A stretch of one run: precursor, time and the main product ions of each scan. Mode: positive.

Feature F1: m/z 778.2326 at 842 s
|mass/charge|int|
|---|---|
|116.0074|63|
|122.0115|61|
|132.1096|58|
|142.8382|58|
|150.1523|53|
|171.1388|217|
|181.2112|55|
|184.0741|1000|
|185.0781|180|
|197.2477|66|
|268.8486|60|
|272.8140|56|
|274.9041|66|
|301.9325|61|
|309.2818|142|
|523.1960|72|
|622.9796|64|

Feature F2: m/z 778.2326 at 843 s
|mass/charge|int|
|---|---|
|184.1125|487|
|185.1283|157|
|227.1316|129|
|281.1347|126|
|502.9789|153|
|505.1905|151|
|521.2211|152|
|645.6502|149|
|690.2676|126|
|698.5004|135|
|717.5679|233|
|718.5531|348|
|742.0276|375|
|743.1520|227|
|744.2717|133|
|759.7101|623|
|760.7964|1000|
|761.7501|128|

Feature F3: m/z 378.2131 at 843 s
|mass/charge|int|
|---|---|
|99.0548|38|
|115.1427|34|
|122.0910|38|
|123.0946|78|
|139.0742|36|
|142.0547|57|
|164.0977|41|
|183.1353|48|
|248.0952|43|
|290.1804|95|
|318.2909|156|
|320.2966|157|
|322.2603|35|
|332.2734|126|
|334.2615|32|
|342.2968|91|
|360.2764|1000|
|361.3035|99|

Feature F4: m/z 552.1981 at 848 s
|mass/charge|int|
|---|---|
|463.3488|108|
|478.4880|71|
|489.5174|88|
|490.4727|70|
|491.4790|124|
|492.4948|189|
|493.3559|83|
|495.3647|185|
|496.3117|174|
|505.3925|66|
|506.5997|106|
|507.5497|215|
|509.4025|53|
|515.3770|114|
|516.5337|155|
|533.4530|854|
|534.4422|1000|
|535.5105|262|

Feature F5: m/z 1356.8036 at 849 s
|mass/charge|int|
|---|---|
|301.2332|384|
|437.9736|479|
|522.6741|397|
|541.3727|392|
|587.7207|394|
|697.5448|463|
|909.6668|514|
|1018.2746|666|
|1064.3689|387|
|1078.4930|583|
|1099.0524|1000|
|1128.2970|403|
|1174.8943|545|
|1211.4617|523|
|1268.5267|535|
|1310.8124|384|
|1320.5597|525|
|1338.0944|622|

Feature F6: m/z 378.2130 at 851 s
|mass/charge|int|
|---|---|
|97.0474|71|
|113.0273|54|
|114.9702|55|
|141.0732|49|
|206.1048|47|
|222.1016|51|
|304.2489|55|
|318.2330|212|
|320.2070|85|
|321.2657|52|
|332.2783|92|
|333.2562|68|
|334.3484|49|
|336.3603|86|
|342.3896|130|
|359.3518|54|
|360.2745|1000|
|361.2351|148|

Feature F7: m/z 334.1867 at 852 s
|mass/charge|int|
|---|---|
|97.1344|210|
|101.1231|175|
|113.1086|156|
|115.1170|230|
|123.0880|212|
|139.0701|104|
|149.0842|114|
|155.1898|103|
|169.0521|125|
|171.1087|250|
|180.1373|114|
|204.2029|136|
|274.1750|193|
|298.2994|226|
|299.1872|118|
|315.2325|94|
|316.2824|1000|
|317.1760|487|

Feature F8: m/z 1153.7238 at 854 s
|mass/charge|int|
|---|---|
|465.3158|209|
|575.9847|204|
|711.5441|176|
|761.6206|311|
|775.4349|199|
|815.5263|351|
|845.6277|211|
|846.7141|401|
|895.7562|224|
|965.7746|186|
|1063.9512|380|
|1064.9469|188|
|1093.9586|546|
|1109.6835|352|
|1119.6699|177|
|1134.5818|282|
|1135.7089|1000|
|1136.5015|301|

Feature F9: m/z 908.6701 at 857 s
|mass/charge|int|
|---|---|
|227.1300|731|
|255.1666|1000|
|487.2610|41|
|515.3658|47|
|848.7075|35|
|890.1497|69|
|890.9763|126|
|891.7338|67|

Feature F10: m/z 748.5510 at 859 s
|mass/charge|int|
|---|---|
|184.0476|1000|
|364.3744|33|
|385.3501|26|
|494.3433|68|
|496.3913|46|
|573.7072|22|
|607.5438|35|
|660.6245|29|
|685.6066|25|
|686.6194|21|
|687.6295|45|
|688.5811|50|
|689.6127|36|
|690.5936|21|
|712.6801|32|
|729.7775|209|
|730.6196|503|
|731.6197|53|

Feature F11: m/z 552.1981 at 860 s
|mass/charge|int|
|---|---|
|295.2473|163|
|354.9147|108|
|371.0162|1000|
|419.1862|120|
|445.2445|376|
|463.4433|101|
|489.2476|119|
|491.4471|181|
|492.5089|187|
|495.3559|154|
|496.2838|179|
|505.3394|112|
|507.5335|203|
|515.5226|130|
|516.4896|116|
|533.4241|821|
|534.4243|913|
|535.4697|304|

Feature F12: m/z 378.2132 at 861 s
|mass/charge|int|
|---|---|
|99.0932|61|
|113.1126|52|
|121.1438|51|
|122.9943|97|
|135.0995|45|
|151.1506|55|
|192.2245|42|
|248.2584|65|
|296.2696|75|
|316.3004|50|
|318.2542|85|
|332.3070|46|
|334.2710|61|
|336.1605|59|
|342.2540|83|
|343.2026|63|
|360.1768|1000|
|361.2961|204|

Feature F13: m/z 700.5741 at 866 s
|mass/charge|int|
|---|---|
|95.0859|21|
|97.0656|29|
|109.1020|33|
|123.0813|31|
|146.9828|31|
|184.0742|1000|
|185.0779|31|
|264.2701|192|
|282.2803|28|
|668.0836|26|
|682.5970|52|

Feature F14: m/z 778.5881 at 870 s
|mass/charge|int|
|---|---|
|183.9775|1000|
|184.9731|281|
|185.9866|84|
|718.6218|29|
|759.6857|33|
|760.5850|162|
|761.6668|26|

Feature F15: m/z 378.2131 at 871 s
|mass/charge|int|
|---|---|
|97.0941|80|
|111.1498|75|
|113.0631|58|
|115.1359|42|
|137.0499|52|
|151.1567|46|
|248.2524|46|
|290.2685|64|
|304.2873|53|
|315.1402|68|
|318.2289|168|
|319.1965|63|
|320.2560|77|
|332.3354|50|
|336.3137|43|
|343.3147|71|
|360.2701|1000|
|361.2534|196|

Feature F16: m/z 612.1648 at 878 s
|mass/charge|int|
|---|---|
|281.1365|111|
|297.1964|86|
|313.2566|221|
|325.2415|434|
|326.2722|207|
|355.0455|133|
|524.3787|86|
|531.4125|114|
|538.4138|96|
|551.5964|139|
|552.5155|216|
|553.4762|143|
|554.5090|98|
|576.4181|86|
|583.6324|118|
|593.5107|578|
|594.4424|1000|
|595.2582|365|

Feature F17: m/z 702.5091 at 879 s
|mass/charge|int|
|---|---|
|184.0001|1000|
|642.5876|25|
|683.5945|71|
|684.6070|119|
|685.4361|21|

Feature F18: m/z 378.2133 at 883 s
|mass/charge|int|
|---|---|
|97.0617|71|
|115.1475|67|
|123.0232|173|
|141.1309|52|
|178.0462|52|
|248.1942|52|
|252.2744|76|
|290.2564|107|
|294.2967|60|
|315.1756|105|
|318.2616|151|
|320.2099|138|
|336.2606|56|
|342.4224|100|
|348.3683|51|
|359.3935|118|
|360.2491|1000|
|361.2861|198|

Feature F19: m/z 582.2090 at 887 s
|mass/charge|int|
|---|---|
|237.0284|643|
|311.1567|90|
|355.1335|23|
|371.0414|95|
|385.0949|25|
|519.4366|22|
|521.4472|22|
|523.4623|41|
|531.4096|30|
|532.5113|258|
|533.1708|1000|
|563.4253|93|
|564.4188|104|

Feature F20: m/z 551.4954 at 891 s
|mass/charge|int|
|---|---|
|121.0523|159|
|123.0869|254|
|135.0430|261|
|137.0520|239|
|149.1036|150|
|219.1704|223|
|220.1870|179|
|237.1675|1000|
|238.2025|876|
|239.1865|691|
|240.1996|557|
|265.1887|169|
|266.2056|254|
|294.1820|162|
|476.4882|235|
|495.3342|253|
|532.4899|146|
|533.4352|405|

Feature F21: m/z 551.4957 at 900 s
|mass/charge|int|
|---|---|
|121.0555|120|
|123.0966|210|
|124.0752|118|
|135.0527|253|
|136.1599|180|
|137.1283|150|
|219.1386|259|
|220.1629|211|
|237.1921|1000|
|238.2207|985|
|239.1904|783|
|240.1863|554|
|294.3379|168|
|476.5108|223|
|477.5298|157|
|491.4363|120|
|495.3061|413|
|533.4604|470|

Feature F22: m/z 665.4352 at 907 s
|mass/charge|int|
|---|---|
|184.0085|391|
|185.0102|63|
|552.3734|23|
|553.3333|67|
|591.3727|140|
|608.7198|118|
|609.3863|479|
|646.8226|56|
|647.4695|1000|

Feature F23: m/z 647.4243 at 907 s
|mass/charge|int|
|---|---|
|379.2648|81|
|423.1732|300|
|478.1583|51|
|479.2124|1000|
|480.2650|59|
|534.6423|84|
|535.3342|775|
|536.3899|35|
|559.5947|26|
|586.8112|29|
|587.4911|52|
|591.3278|584|
|592.3311|25|
|611.6674|38|
|628.5586|116|
|629.5256|248|
|630.5612|36|

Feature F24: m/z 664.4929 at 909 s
|mass/charge|int|
|---|---|
|184.0618|1000|
|551.4973|46|
|552.3333|112|
|606.6874|27|
|607.5674|161|
|608.4277|697|
|646.5591|57|
|647.6048|27|

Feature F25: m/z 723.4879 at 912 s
|mass/charge|int|
|---|---|
|184.0881|81|
|359.3612|48|
|360.2898|45|
|364.2629|102|
|582.6006|39|
|659.7271|42|
|660.6804|67|
|661.6454|43|
|662.6876|50|
|663.5344|143|
|664.4980|56|
|665.4008|48|
|677.6191|49|
|687.6681|80|
|688.6475|47|
|704.8206|491|
|705.5751|1000|
|706.5067|535|

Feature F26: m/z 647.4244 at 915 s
|mass/charge|int|
|---|---|
|379.2901|79|
|423.1338|330|
|479.2607|1000|
|480.2502|67|
|533.9585|28|
|535.2728|888|
|536.3136|48|
|559.5825|38|
|585.6683|33|
|587.2965|67|
|591.3398|601|
|611.6110|50|
|628.6083|148|
|629.5418|361|
|630.6040|44|

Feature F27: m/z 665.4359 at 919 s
|mass/charge|int|
|---|---|
|552.4853|29|
|553.3509|75|
|591.4072|142|
|605.4027|21|
|607.7545|31|
|609.2422|747|
|647.4384|1000|
|648.5241|31|

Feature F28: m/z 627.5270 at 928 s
|mass/charge|int|
|---|---|
|203.2136|50|
|204.1537|35|
|266.2233|25|
|269.1758|54|
|270.2291|58|
|271.3408|31|
|339.3400|496|
|340.3265|1000|
|341.3052|621|
|609.5812|67|

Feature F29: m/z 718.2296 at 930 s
|mass/charge|int|
|---|---|
|119.1227|31|
|123.9270|32|
|133.1007|34|
|164.9471|31|
|166.0684|34|
|184.0741|1000|
|185.0771|103|
|216.0548|35|
|309.2798|40|
|357.0692|102|
|360.0317|35|
|447.7396|39|
|514.8227|33|
|542.3073|42|
|562.8911|34|
|591.3367|41|
|667.2321|34|
|700.6139|104|

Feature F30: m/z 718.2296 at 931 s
|mass/charge|int|
|---|---|
|183.9785|164|
|429.1566|124|
|430.1187|152|
|431.1068|177|
|521.1550|111|
|629.2087|110|
|644.4555|92|
|655.7499|159|
|657.5486|201|
|658.5872|109|
|659.8694|93|
|669.0560|131|
|671.6934|110|
|681.5626|99|
|682.8400|273|
|699.5966|1000|
|700.6745|772|
|701.6172|99|

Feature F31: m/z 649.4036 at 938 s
|mass/charge|int|
|---|---|
|537.2524|213|
|592.0505|39|
|593.2767|1000|
|593.9083|32|
|630.6881|22|
|631.6372|40|

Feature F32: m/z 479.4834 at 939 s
|mass/charge|int|
|---|---|
|109.1099|376|
|111.1376|278|
|123.0928|335|
|125.0931|276|
|137.0960|284|
|139.1450|201|
|151.1109|520|
|153.1016|143|
|165.2166|302|
|191.1620|139|
|193.1636|468|
|207.2147|114|
|233.1855|131|
|235.1717|117|
|419.3630|159|
|443.3613|366|
|460.3949|162|
|461.4327|1000|

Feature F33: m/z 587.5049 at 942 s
|mass/charge|int|
|---|---|
|91.0544|73|
|93.0700|267|
|95.0857|438|
|97.1014|120|
|107.0858|217|
|109.1015|312|
|119.0859|82|
|121.1015|245|
|123.1171|156|
|131.0858|77|
|135.1172|154|
|137.1329|89|
|191.1800|188|
|239.2378|135|
|257.2271|91|
|313.2748|1000|
|367.2847|82|
|587.5018|613|

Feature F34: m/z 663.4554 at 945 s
|mass/charge|int|
|---|---|
|184.0742|1000|
|185.0779|301|
|186.0786|130|
|439.2048|48|
|440.2085|56|
|495.2681|296|
|496.2719|661|
|551.3317|165|
|552.3347|696|
|607.3893|30|
|608.3987|240|

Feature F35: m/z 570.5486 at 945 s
|mass/charge|int|
|---|---|
|121.0424|38|
|123.0444|47|
|135.0427|97|
|137.0611|36|
|149.0713|81|
|151.0590|42|
|158.1924|36|
|163.0994|30|
|172.1578|36|
|207.1652|47|
|225.1260|457|
|254.2474|181|
|272.2467|1000|
|328.2924|121|
|496.5154|125|
|514.5799|36|
|552.3923|64|
|553.3882|31|

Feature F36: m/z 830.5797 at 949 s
|mass/charge|int|
|---|---|
|184.0148|143|
|645.4850|43|
|700.6255|61|
|742.7252|38|
|743.5693|54|
|744.7587|38|
|756.5630|71|
|768.9030|134|
|770.5875|174|
|771.6297|91|
|772.7158|51|
|776.7690|43|
|784.6360|74|
|786.7068|45|
|794.7830|108|
|811.8538|276|
|812.7525|1000|
|813.8491|68|

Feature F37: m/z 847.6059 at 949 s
|mass/charge|int|
|---|---|
|509.2321|103|
|575.5901|87|
|659.6599|81|
|673.6678|71|
|717.7057|80|
|745.7012|95|
|759.6461|108|
|773.6612|114|
|785.7231|89|
|787.5726|296|
|788.5865|64|
|789.6940|88|
|801.7364|80|
|811.5768|126|
|813.6233|64|
|828.9530|346|
|829.7298|1000|
|830.6356|240|

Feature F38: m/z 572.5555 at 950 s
|mass/charge|int|
|---|---|
|121.0781|62|
|123.0645|66|
|135.0497|109|
|137.0911|74|
|149.1135|65|
|151.1258|57|
|225.1684|518|
|226.1649|394|
|254.2738|209|
|255.2372|194|
|272.2899|921|
|273.2654|1000|
|274.2563|115|
|328.3175|112|
|329.3142|149|
|497.5496|179|
|515.6129|56|
|554.4730|101|

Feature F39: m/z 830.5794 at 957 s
|mass/charge|int|
|---|---|
|184.0460|90|
|510.4946|54|
|614.7623|53|
|645.7245|108|
|668.7589|53|
|700.5473|100|
|712.2717|48|
|742.6698|66|
|759.6007|59|
|767.8604|62|
|770.6159|244|
|771.7124|75|
|784.8483|78|
|794.2047|53|
|812.0414|190|
|812.7596|1000|
|813.6912|153|
|814.8992|71|

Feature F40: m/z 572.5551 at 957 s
|mass/charge|int|
|---|---|
|121.0330|70|
|123.0792|65|
|135.0803|141|
|136.0555|68|
|137.0669|60|
|149.1224|88|
|158.1620|63|
|225.1425|520|
|226.1867|433|
|254.2522|205|
|255.2650|218|
|272.2811|926|
|273.2705|1000|
|274.3027|117|
|328.2998|123|
|329.3503|152|
|497.5568|190|
|554.4714|69|

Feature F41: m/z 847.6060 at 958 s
|mass/charge|int|
|---|---|
|221.8966|133|
|282.9386|136|
|485.2411|65|
|565.5259|81|
|615.5275|71|
|626.6345|88|
|648.4718|84|
|659.7532|96|
|689.7053|79|
|691.6021|92|
|703.6932|101|
|715.6790|92|
|746.3726|151|
|787.6957|165|
|812.7598|66|
|813.8033|70|
|828.9507|267|
|829.7087|1000|

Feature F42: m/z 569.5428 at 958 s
|mass/charge|int|
|---|---|
|95.0855|188|
|109.0143|86|
|109.1009|79|
|121.8949|77|
|128.0963|69|
|154.9794|87|
|166.8681|82|
|225.2222|154|
|288.3318|95|
|302.0439|92|
|436.0303|81|
|472.8252|95|
|472.9188|92|
|544.1066|87|
|569.5425|1000|

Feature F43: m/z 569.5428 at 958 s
|mass/charge|int|
|---|---|
|121.1195|54|
|123.0557|56|
|125.1166|24|
|135.0434|103|
|137.0887|53|
|149.0323|78|
|151.1010|39|
|153.1624|32|
|158.1592|35|
|163.1049|29|
|172.1528|33|
|207.2300|39|
|225.1633|516|
|254.2685|226|
|271.3318|60|
|272.2798|1000|
|328.3274|125|
|496.5445|124|

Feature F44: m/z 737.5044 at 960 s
|mass/charge|int|
|---|---|
|184.0509|1000|
|185.0690|71|
|482.3905|52|
|497.3330|37|
|649.5731|40|
|663.5728|37|
|673.5300|77|
|674.7038|33|
|676.7067|34|
|677.4673|143|
|678.5139|78|
|679.6276|99|
|692.5935|34|
|701.4279|144|
|702.5260|59|
|718.7076|240|
|719.5972|386|
|720.5614|148|

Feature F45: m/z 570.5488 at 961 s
|mass/charge|int|
|---|---|
|121.0877|40|
|123.1613|39|
|135.1734|90|
|137.1555|41|
|149.1125|54|
|158.1608|49|
|163.1306|32|
|172.1382|31|
|207.1831|42|
|225.1512|493|
|226.2153|90|
|254.2701|198|
|272.2831|1000|
|273.2733|193|
|328.2742|148|
|496.4896|103|
|497.5413|43|
|553.4769|41|

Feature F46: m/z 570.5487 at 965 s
|mass/charge|int|
|---|---|
|121.0784|61|
|123.0542|49|
|135.1715|125|
|137.1578|43|
|149.1804|37|
|151.1391|53|
|207.2405|52|
|225.1618|519|
|253.2289|25|
|272.2805|1000|
|273.3018|42|
|328.3616|140|
|496.5458|86|
|514.2930|62|
|524.6771|28|
|534.6326|30|
|552.2873|189|
|553.4225|102|

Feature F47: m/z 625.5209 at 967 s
|mass/charge|int|
|---|---|
|91.0545|269|
|93.0702|280|
|95.0858|562|
|97.1015|183|
|105.0703|232|
|107.0860|156|
|109.1015|311|
|117.0703|175|
|119.0860|288|
|121.1016|208|
|123.1173|148|
|131.0861|289|
|133.1016|222|
|145.1017|180|
|159.1173|152|
|339.2906|163|
|341.3062|1000|
|625.5174|685|

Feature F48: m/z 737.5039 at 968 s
|mass/charge|int|
|---|---|
|183.9933|56|
|227.1679|701|
|228.1750|101|
|255.1881|1000|
|256.2126|169|
|595.5754|72|
|596.5209|208|
|677.5798|22|
|701.5558|20|
|718.6478|67|
|719.6089|116|
|720.6363|35|

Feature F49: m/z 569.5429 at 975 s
|mass/charge|int|
|---|---|
|121.1649|54|
|123.1298|46|
|125.1116|25|
|134.9933|89|
|137.0969|39|
|149.1032|60|
|151.0816|38|
|158.1788|67|
|163.1131|23|
|207.2471|38|
|225.1398|439|
|254.1909|236|
|272.2755|1000|
|328.3362|134|
|496.5329|81|
|514.5363|29|

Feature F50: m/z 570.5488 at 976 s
|mass/charge|int|
|---|---|
|121.0772|40|
|123.1560|62|
|135.0471|96|
|137.0762|44|
|149.1838|54|
|151.0578|34|
|153.0781|29|
|163.0982|31|
|172.1893|34|
|207.1337|58|
|225.1568|474|
|226.1662|80|
|254.2802|204|
|272.2483|1000|
|273.2505|202|
|329.3319|32|
|496.5470|74|
|497.5105|41|

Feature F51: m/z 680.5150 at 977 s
|mass/charge|int|
|---|---|
|184.0414|1000|
|185.0380|280|
|186.0564|109|
|606.4017|31|
|624.3226|37|
|662.4202|310|

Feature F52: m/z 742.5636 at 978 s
|mass/charge|int|
|---|---|
|183.9895|1000|
|353.3262|66|
|570.6328|175|
|587.0695|66|
|601.5759|76|
|680.9641|114|
|681.8459|56|
|682.5726|73|
|683.5453|146|
|684.6906|77|
|696.1398|68|
|696.8965|67|
|697.7075|109|
|698.7237|62|
|707.0363|129|
|723.6030|387|
|724.6559|826|
|725.6944|151|

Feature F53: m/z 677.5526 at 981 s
|mass/charge|int|
|---|---|
|121.9971|44|
|145.9541|50|
|184.0743|1000|
|185.0779|341|
|186.0776|149|
|195.1689|54|
|264.9292|53|
|280.6876|63|
|369.2743|58|
|412.7873|67|
|539.0455|55|

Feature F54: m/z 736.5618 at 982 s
|mass/charge|int|
|---|---|
|184.0111|297|
|185.1079|38|
|341.3243|56|
|481.2275|37|
|550.4793|27|
|551.5785|81|
|563.5605|25|
|581.6193|34|
|594.9822|93|
|595.6166|911|
|676.5953|72|
|677.5230|50|
|678.5328|456|
|700.6524|39|
|701.5460|78|
|717.7697|118|
|718.5783|1000|
|719.5626|233|

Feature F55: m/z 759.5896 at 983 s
|mass/charge|int|
|---|---|
|450.4256|188|
|532.4285|57|
|573.5126|48|
|618.5479|104|
|640.2557|72|
|655.5897|46|
|671.5997|98|
|697.7457|106|
|699.6393|254|
|700.5761|411|
|701.4857|69|
|713.7503|64|
|716.8311|61|
|723.5038|219|
|727.4204|74|
|740.5332|77|
|741.6788|1000|
|742.8705|186|

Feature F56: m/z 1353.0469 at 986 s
|mass/charge|int|
|---|---|
|657.5799|25|
|675.4772|606|
|676.5589|44|
|678.4531|719|
|689.6660|25|
|692.5023|81|
|858.6852|28|
|859.8286|60|
|861.4451|1000|

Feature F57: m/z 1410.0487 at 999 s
|mass/charge|int|
|---|---|
|704.5469|1000|
|705.5202|992|
|706.4944|205|
|718.5289|135|
|719.5544|143|
|720.5739|32|
|887.8406|45|
|888.6407|51|
|1349.8293|51|

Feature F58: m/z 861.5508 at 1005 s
|mass/charge|int|
|---|---|
|283.0416|99|
|284.0233|70|
|579.5856|61|
|601.6200|452|
|647.2316|69|
|760.2783|83|
|787.7972|73|
|798.9777|99|
|799.7689|77|
|800.7967|87|
|801.7263|243|
|802.6779|78|
|803.8406|82|
|815.8081|92|
|825.8111|160|
|842.7106|367|
|843.6603|1000|
|844.5242|171|

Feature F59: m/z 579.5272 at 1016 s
|mass/charge|int|
|---|---|
|123.0770|93|
|135.0683|139|
|137.1230|88|
|149.0525|122|
|150.0831|57|
|151.0762|127|
|165.1676|73|
|239.2016|485|
|240.2075|419|
|247.1969|222|
|248.2222|220|
|265.2316|1000|
|266.2343|932|
|267.2872|114|
|321.2612|242|
|322.2706|309|
|504.4853|261|
|579.5305|132|

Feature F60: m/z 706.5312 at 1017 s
|mass/charge|int|
|---|---|
|184.0741|1000|
|185.0777|244|
|186.0785|100|

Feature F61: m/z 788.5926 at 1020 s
|mass/charge|int|
|---|---|
|184.0707|234|
|378.3293|53|
|450.3500|96|
|476.4346|68|
|534.4359|87|
|577.5231|101|
|603.3816|139|
|647.6339|205|
|700.6728|105|
|726.6271|76|
|728.4779|256|
|729.4399|58|
|742.8046|84|
|752.7859|179|
|756.6769|109|
|769.6137|82|
|770.6646|1000|
|771.5713|103|

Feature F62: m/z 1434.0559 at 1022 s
|mass/charge|int|
|---|---|
|704.4691|904|
|718.6367|121|
|730.5530|1000|
|744.6588|113|
|887.6055|50|
|913.5792|62|
|1374.9460|44|

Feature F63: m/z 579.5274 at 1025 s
|mass/charge|int|
|---|---|
|123.1075|120|
|135.0451|208|
|137.0918|102|
|149.0793|123|
|151.1503|115|
|237.1652|251|
|238.2263|249|
|239.2010|501|
|240.1870|321|
|247.2211|203|
|248.2144|183|
|265.2465|993|
|266.2331|1000|
|267.2011|186|
|321.2476|118|
|322.2479|152|
|504.5336|231|
|579.5342|194|

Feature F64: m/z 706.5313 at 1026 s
|mass/charge|int|
|---|---|
|184.0741|1000|
|185.0777|249|
|186.0785|101|

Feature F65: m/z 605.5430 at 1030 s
|mass/charge|int|
|---|---|
|135.0477|112|
|136.1307|62|
|149.1349|92|
|151.0869|68|
|165.2152|72|
|247.1988|199|
|248.2790|194|
|249.1882|83|
|265.2154|743|
|266.2180|1000|
|267.2304|521|
|321.3012|151|
|322.3184|235|
|323.3424|141|
|530.6404|44|
|531.5000|245|
|549.4574|116|
|587.5228|188|

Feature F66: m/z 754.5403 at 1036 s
|mass/charge|int|
|---|---|
|183.9759|1000|
|569.4841|28|
|570.4850|67|
|571.4754|51|
|693.6136|66|
|694.4882|387|
|695.4558|298|
|735.8164|30|
|736.6375|82|

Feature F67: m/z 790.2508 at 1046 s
|mass/charge|int|
|---|---|
|184.0296|449|
|281.1310|250|
|355.1046|165|
|371.0953|302|
|429.1074|472|
|450.3666|296|
|464.3307|305|
|503.0390|884|
|604.7698|221|
|605.6185|797|
|727.7885|178|
|730.6026|617|
|731.6075|449|
|740.3788|491|
|741.2530|281|
|755.2088|323|
|771.9298|1000|
|772.7061|889|

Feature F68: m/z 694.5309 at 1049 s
|mass/charge|int|
|---|---|
|184.0741|1000|
|185.0777|255|
|186.0784|108|

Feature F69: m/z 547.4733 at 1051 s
|mass/charge|int|
|---|---|
|93.0701|94|
|95.0857|398|
|97.1014|294|
|107.0858|128|
|109.1015|257|
|111.1171|209|
|121.1015|403|
|123.1172|201|
|135.1173|408|
|137.1330|141|
|149.1329|179|
|151.1486|57|
|153.1279|51|
|163.1490|57|
|177.1644|43|
|219.2113|189|
|237.2220|433|
|547.4695|1000|

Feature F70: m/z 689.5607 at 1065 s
|mass/charge|int|
|---|---|
|184.0213|1000|
|547.4880|50|
|548.6074|438|
|670.7797|32|
|671.6645|125|

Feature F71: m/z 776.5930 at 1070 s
|mass/charge|int|
|---|---|
|184.0371|225|
|476.4131|69|
|496.5399|82|
|550.3640|74|
|576.7277|75|
|577.6022|880|
|578.5491|63|
|591.5992|1000|
|592.7087|60|
|603.5880|476|
|635.3926|394|
|681.6544|77|
|716.6566|96|
|718.8409|87|
|733.6517|80|
|740.8400|150|
|758.5418|903|
|759.5682|174|

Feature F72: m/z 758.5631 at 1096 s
|mass/charge|int|
|---|---|
|184.0266|1000|
|185.0387|259|
|186.0255|74|
|699.5596|49|
|739.8037|61|
|740.7048|83|

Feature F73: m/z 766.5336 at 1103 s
|mass/charge|int|
|---|---|
|184.0235|61|
|583.5090|189|
|623.5638|65|
|624.5810|131|
|625.5695|649|
|707.4561|1000|
|748.6758|20|
|749.5106|23|

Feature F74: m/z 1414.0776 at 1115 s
|mass/charge|int|
|---|---|
|706.5677|949|
|707.5635|1000|
|708.5498|176|
|720.5412|147|
|721.5903|149|
|722.6979|24|
|889.7030|50|
|890.6058|62|
|1353.9576|48|
|1354.9329|21|

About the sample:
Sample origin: Homo sapiens
Instrument: LTQ Orbitrap Velos
Study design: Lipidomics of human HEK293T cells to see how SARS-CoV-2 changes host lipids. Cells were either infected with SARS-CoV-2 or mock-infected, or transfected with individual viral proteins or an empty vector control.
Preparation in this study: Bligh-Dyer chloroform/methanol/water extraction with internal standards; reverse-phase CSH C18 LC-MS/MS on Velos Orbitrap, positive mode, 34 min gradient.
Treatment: mock infection
Material: cells
Time: 24 h
Strain: HEK293T-ACE2
Title: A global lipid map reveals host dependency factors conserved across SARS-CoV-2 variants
